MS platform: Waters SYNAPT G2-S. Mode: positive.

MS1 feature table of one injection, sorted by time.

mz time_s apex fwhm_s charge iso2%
251.9086 10 5.0e2 28 - -
140.9954 18 2.0e2 23 - -
191.9322 26 6.6e2 23 - -
308.8621 26 1.8e2 16 - -
250.9570 31 5.2e2 23 - -
178.9113 34 3.2e2 20 - -
169.9865 46 1.5e3 12 - -
119.0497 51 1.8e3 13 - -
148.9330 54 7.9e2 12 - -
254.8241 54 7.9e2 20 - -
196.8658 54 6.4e2 20 - -
187.1272 54 4.5e2 48 - -
241.0000 54 4.2e2 23 - -
310.8760 54 2.7e2 33 - -
161.0963 54 1.9e2 81 - -
173.0799 59 2.5e3 15 - -
353.1038 59 2.1e3 15 1 -
205.9871 59 1.4e3 23 - -
177.9935 59 1.4e3 15 - -
189.0069 59 1.1e3 17 - -
173.0128 59 8.7e2 25 - -
375.0864 59 8.3e2 15 - -
133.9664 59 8.0e2 23 - -
349.9002 59 7.7e2 20 - -
199.9769 59 6.7e2 20 - -
115.9560 59 6.1e2 23 - -
271.0095 59 5.0e2 15 - -
161.9619 59 4.6e2 23 - -
351.8938 59 4.4e2 25 - -
217.9262 59 2.8e2 20 - -
280.0975 59 2.5e2 41 - -
154.9667 62 2.5e3 17 - -
113.9401 62 2.2e3 17 - -
275.9929 62 2.2e3 17 - -
155.0897 62 2.1e3 20 - -
197.9615 62 1.9e3 20 - -
117.0576 62 1.9e3 17 - -
130.0658 62 1.9e3 17 - -
200.0447 62 1.9e3 12 - -
294.1549 62 1.9e3 28 - -
276.1448 62 1.8e3 20 - -
185.9612 62 1.7e3 17 - -
173.9614 62 1.5e3 17 - -
110.9756 62 1.3e3 28 - -
158.9969 62 1.2e3 20 - -
157.9666 62 1.2e3 20 - -
265.0237 62 1.1e3 17 - -
114.0913 62 1.0e3 17 - -
126.9484 62 9.5e2 20 - -
132.1022 62 9.5e2 32 - -
167.9746 62 8.0e2 20 - -
139.9564 62 7.9e2 25 - -
174.9690 62 7.3e2 12 - -
144.9816 62 7.3e2 20 - -
186.9686 62 6.6e2 25 - -
270.9671 62 6.4e2 20 - -
169.9669 62 6.0e2 28 - -
114.9478 62 6.0e2 33 - -
272.9661 62 5.8e2 15 - -
131.9507 62 5.7e2 20 - -
116.0710 62 5.6e2 28 - -
312.9538 62 5.2e2 28 - -
143.0020 62 4.4e2 20 - -
149.0599 62 4.3e2 23 - -
144.9582 62 3.8e2 23 - -
124.9565 62 3.6e2 28 - -
252.9559 62 3.4e2 28 - -
127.9558 62 3.1e2 20 - -
170.0344 62 2.5e2 25 - -
141.9723 62 2.3e2 35 - -
214.8932 62 2.0e2 20 - -
274.9181 62 1.9e2 36 - -
177.1126 66 1.9e3 17 - -
195.0368 66 1.4e3 20 - -
225.1105 66 1.3e3 28 - -
133.9284 66 1.1e3 28 - -
155.9742 66 5.1e2 28 - -
254.9918 66 3.5e2 36 - -
135.9269 66 2.8e2 25 - -
138.0474 66 2.6e2 28 - -
128.9863 71 1.9e3 28 - -
213.1110 71 9.9e2 13 - -
156.0075 71 7.9e2 16 - -
253.9913 71 7.7e2 21 - -
112.9687 71 7.3e2 36 - -
100.9914 71 5.4e2 28 - -
185.8920 71 3.9e2 16 - -
139.0082 71 3.5e2 33 - -
282.2202 71 2.4e2 28 - -
205.0012 71 2.2e2 61 - -
413.2657 74 2.2e3 441 1 -
111.9845 74 1.9e3 32 - -
130.9793 74 1.5e3 40 - -
174.9934 74 8.8e2 28 - -
211.9436 74 6.4e2 25 - -
112.9888 74 5.4e2 21 - -
168.9248 74 5.3e2 48 - -
239.9386 74 5.2e2 21 - -
207.9686 74 4.1e2 43 - -
174.0094 74 3.9e2 41 - -
185.9983 74 3.3e2 16 - -
227.9737 74 2.8e2 31 - -
133.9320 74 2.1e2 43 - -
174.0341 79 2.3e3 40 1 -
113.9767 79 1.8e3 56 - -
156.0114 79 8.2e2 32 - -
270.0209 79 7.3e2 36 - -
208.9562 79 6.4e2 41 - -
269.9178 79 5.7e2 23 - -
193.9308 79 5.6e2 28 - -
138.9644 79 5.1e2 63 - -
143.0390 79 3.4e2 28 - -
101.9649 79 3.1e2 64 - -
140.9616 79 3.0e2 72 - -
135.9448 79 2.9e2 23 - -
234.9528 79 2.6e2 28 - -
230.8992 79 2.5e2 44 - -
158.1165 79 2.4e2 40 - -
100.9692 79 2.4e2 25 - -
185.9277 79 2.0e2 52 - -
100.9324 82 1.1e3 56 - -
156.9750 82 8.4e2 36 - -
156.0240 82 8.2e2 33 - -
118.9429 82 5.5e2 28 - -
153.0076 82 3.7e2 56 - -
210.9633 82 3.5e2 40 - -
134.9426 82 3.4e2 49 - -
252.0100 82 3.3e2 53 - -
411.7569 82 3.0e2 56 - -
347.9951 82 2.9e2 28 - -
172.8626 82 2.9e2 36 - -
227.9038 82 2.6e2 28 - -
160.0738 82 2.5e2 33 - -
392.8177 82 2.3e2 36 - -
291.8657 82 2.2e2 36 - -
205.0154 82 2.1e2 53 - -
203.8940 82 2.0e2 28 - -
125.9732 82 1.9e2 56 - -
250.8410 82 1.5e2 33 - -
150.9149 87 1.3e3 59 - -
218.8677 87 7.7e2 53 - -
309.9355 87 7.0e2 23 - -
139.9632 87 5.3e2 25 - -
160.9655 87 5.1e2 40 - -
159.9699 87 3.2e2 48 - -
263.9060 87 2.7e2 41 - -
258.8860 87 2.6e2 76 - -
339.9226 87 2.5e2 20 - -
278.9843 87 2.4e2 36 - -
172.0397 87 2.1e2 28 - -
225.9120 87 1.5e2 23 - -
229.9000 90 1.7e3 40 - -
409.1830 90 9.6e2 20 - -
251.9078 90 8.2e2 31 - -
388.2535 90 7.2e2 24 - -
116.9748 90 6.9e2 53 - -
328.9667 90 5.0e2 23 - -
216.9418 90 4.8e2 31 - -
205.0890 90 4.3e2 33 - -
230.8900 90 4.2e2 51 - -
193.9388 90 4.0e2 20 - -
185.8845 90 3.8e2 31 - -
156.9618 90 3.5e2 56 - -
144.9919 90 2.9e2 72 - -
246.8631 90 1.8e2 28 - -
329.8463 90 1.6e2 23 - -
219.8977 90 1.4e2 23 - -
212.9212 90 1.4e2 41 - -
192.9408 94 8.5e2 36 - -
136.9313 94 4.3e2 59 - -
255.8799 94 3.8e2 76 - -
307.8648 94 3.7e2 31 - -
312.8415 94 2.9e2 36 - -
282.2249 94 2.2e2 64 - -
234.8625 94 2.1e2 44 - -
140.0686 99 2.3e3 412 - -
114.9658 99 7.1e2 51 - -
305.9523 99 7.0e2 36 - -
237.9591 99 6.1e2 48 - -
279.8647 99 5.9e2 44 - -
139.9642 99 5.5e2 52 - -
287.9159 99 3.7e2 40 - -
131.9866 99 2.8e2 44 - -
119.0893 99 2.0e2 31 - -
407.8230 99 1.8e2 28 - -
335.8619 99 1.3e2 33 - -
111.9684 102 8.8e2 64 - -
219.9359 102 8.3e2 56 - -
142.9614 102 4.9e2 61 - -
273.8868 102 4.1e2 21 - -
127.9796 102 3.9e2 56 - -
189.9466 102 3.9e2 64 - -
289.9371 102 3.4e2 36 - -
328.9701 102 3.2e2 21 - -
287.9213 102 3.0e2 40 - -
285.8821 102 2.9e2 97 - -
313.8819 102 2.6e2 56 - -
250.9548 102 1.5e2 23 - -
226.9542 102 1.2e2 28 - -
309.9381 107 8.5e2 16 - -
